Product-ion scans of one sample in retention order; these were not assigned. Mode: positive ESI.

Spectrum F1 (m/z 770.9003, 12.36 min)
strong (>30%): 227.0594
medium (5-30%): 108.1339 150.1979 159.0392 184.9710 222.0783 229.0651 259.2858 266.0998 323.0240 325.0414 360.0341 363.0999 363.3505 410.5050 431.1190 432.1214 470.1760 494.7947 499.1407 526.5515 528.6548 531.8085 567.1649 568.1631 569.1837 635.1862 637.2053 702.9212 703.1907 704.1990 724.0406 759.2048 768.8173 769.1485 769.3969

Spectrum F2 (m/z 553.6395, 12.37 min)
strong (>30%): 508.7898 509.7955
medium (5-30%): 227.0582 282.0754 344.3041 363.1039 421.0804 468.7742 492.7872 510.8028 550.8757 550.9014 551.6161 551.8921 552.0973 553.6436
weak (<5%): 120.9633 217.0227 275.2599 295.0735 431.1255 462.8324 482.4883

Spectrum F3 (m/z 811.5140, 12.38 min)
strong (>30%): 146.1858 227.0615 555.4887 583.5321
medium (5-30%): 133.1622 159.0448 177.1369 179.1562 198.0687 271.1129 277.3050 297.3212 301.3585 329.1749 329.2038 363.1025 402.1271 409.3365 431.1160 431.5145 461.1043 466.7554 481.2215 505.2032 536.7692 556.4902 577.6960 582.1350 584.5443 585.5336 585.7524 624.5709 757.3910 789.2307 809.0499 809.9456

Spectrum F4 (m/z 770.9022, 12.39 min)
strong (>30%): 227.0607 567.1609
medium (5-30%): 108.1334 111.1396 159.0407 160.0496 177.0601 189.1065 228.0667 229.0674 239.2726 262.2402 296.0868 321.0167 361.1193 363.0994 364.1215 431.1234 432.1226 467.1641 471.6970 494.7964 499.1432 500.1503 539.1747 569.6288 613.6839 635.1813 694.1671 703.1871 703.3599 732.7663 767.9877 768.8952 768.9504 769.0100

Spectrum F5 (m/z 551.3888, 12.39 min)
strong (>30%): 508.7918 509.7921
medium (5-30%): 156.1475 200.1980 252.9940 260.1522 301.2333 333.0398 453.7473 455.4451 455.5385 464.7426 481.4924 482.5019 485.5062 490.7707 492.7809 493.8034 503.5670 508.8912 509.9122 510.7974 548.7769 549.1025 549.6106 549.7787 549.8395

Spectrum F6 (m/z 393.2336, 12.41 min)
strong (>30%): 159.0385 209.1226 227.0602 257.0787 278.0681 301.0434 378.4591 391.3624

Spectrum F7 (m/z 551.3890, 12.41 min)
strong (>30%): 508.7905 509.7932
medium (5-30%): 103.0897 270.2794 413.1111 481.4927 485.5195 492.7809 510.7849 547.7582 548.8415 549.6439
weak (<5%): 226.8863 227.0602 271.2816 345.3174 364.1064 441.5045 451.0927 459.4431 464.7507 467.7840 480.7153 492.8237 493.7901 494.7852 534.8295 547.8300 548.5058 549.7569

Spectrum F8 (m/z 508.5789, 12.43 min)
strong (>30%): 227.0655 244.0503 265.2303 316.9485 350.9253 363.1078 399.2021 437.4322 438.4559 438.7894 439.3576 441.5082 444.4242 448.0027 459.4469 475.5176 492.7789 504.4962 508.5815

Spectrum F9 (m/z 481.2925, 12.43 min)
strong (>30%): 227.0604 229.2520 330.8779 338.3536 343.2928 399.3573 403.3533 441.5011 442.5114 446.9920 465.7578 478.3216 478.7587 479.4978

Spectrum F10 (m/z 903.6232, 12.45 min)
strong (>30%): 460.4472 519.4880 520.4969 606.5757
medium (5-30%): 227.0615 431.1224 459.4428 461.4484 462.4543 492.4881 493.4945 505.4654 506.4731 515.4925 516.4901 521.4966 522.5083 534.5177 547.5329 548.5416 549.5372 575.5406 593.5614 607.5792 635.1851 635.5914 636.5983 703.6900 771.2228 825.9294 826.9366 885.9833 886.9788 887.9914
weak (<5%): 494.4966 591.5499

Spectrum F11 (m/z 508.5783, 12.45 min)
strong (>30%): 105.1206 156.1499 159.0362 161.9489 207.2382 243.2331 260.1809 372.3442 377.3712 379.3731 381.3699 410.2752 414.9739 437.3395 437.4388 439.3442 440.3700 442.5133 450.4371 453.9972 464.3240 467.7232 470.0552 473.4536 485.5365 503.9642 505.6011 506.7931

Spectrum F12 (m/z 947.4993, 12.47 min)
strong (>30%): 227.0599 811.8524 812.8522
medium (5-30%): 221.0647 233.0522 345.1914 363.0988 402.0786 431.1165 494.8104 495.6639 500.8672 526.4917 532.3959 539.3171 541.1309 564.5651 567.1665 568.1561 583.5422 594.8101 598.4909 620.5964 650.8095 700.6162 701.6282 714.9309 795.7018 802.6179 813.8641 853.2404 863.8912 879.9366 880.8718 901.8683 902.8815

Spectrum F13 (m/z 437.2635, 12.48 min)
strong (>30%): 127.0971 184.9766 227.0718 253.0062 308.3327 321.0141 347.3245 369.3474 371.3413 434.4774 435.4220

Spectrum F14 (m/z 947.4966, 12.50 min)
strong (>30%): 227.0610 811.8547 812.8542
medium (5-30%): 159.1943 217.0315 249.0671 266.0913 269.0924 289.1333 364.1150 389.3521 437.4268 448.1205 494.7854 499.1360 520.5027 565.5450 567.5445 583.5137 583.5577 608.2168 625.5308 635.5415 637.6223 700.6272 701.6550 725.7343 740.4428 751.7253 813.8505 816.9045 879.8692 880.8799 901.8582 902.8761 916.0084

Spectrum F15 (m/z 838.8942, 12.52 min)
strong (>30%): 226.9662 566.9302 702.9109
medium (5-30%): 133.9806 158.9740 173.0919 227.9702 228.9758 285.2661 294.9495 362.9506 363.9658 430.9419 435.3034 495.5934 498.9364 515.2999 555.2518 563.4998 568.9343 583.2832 615.5418 634.9136 635.8975 639.4036 643.4865 703.9183 704.9000 707.8398 758.5817 770.8998 771.5293 772.5135 835.6299 836.5853 836.7983

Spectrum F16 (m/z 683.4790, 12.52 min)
strong (>30%): 683.4755
medium (5-30%): 158.9776 189.1809 205.0575 226.9668 243.9673 282.3257 299.2165 320.8813 355.3082 362.9503 367.2385 420.9035 439.2271 447.9214 495.2851 496.3044 532.9140 545.1682 585.0073 597.3954 613.3878 614.8483 619.4811 619.5951 640.4507 662.4915 674.9412 679.4760 681.4146 681.4539 681.5497

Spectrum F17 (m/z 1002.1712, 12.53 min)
strong (>30%): 226.9640 494.5987 495.6017
medium (5-30%): 141.0210 158.9779 216.9441 227.9710 255.9518 271.0047 297.0256 321.8782 330.2119 359.2389 362.9489 363.9582 388.8760 389.8813 417.2408 420.9280 430.9382 458.8820 466.5584 469.3634 496.6053 517.0543 634.9274 649.9446 686.4894 811.4984 838.8911 865.5496 868.5834 928.3783 932.8043 945.9801 1000.5327

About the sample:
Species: Cyanobacteria
Mass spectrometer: maXis
Preparation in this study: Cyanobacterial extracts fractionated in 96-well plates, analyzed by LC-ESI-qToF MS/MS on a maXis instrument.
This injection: method: LC-ESI-qToF MS/MS, maXis
Project: Cyanobacteria
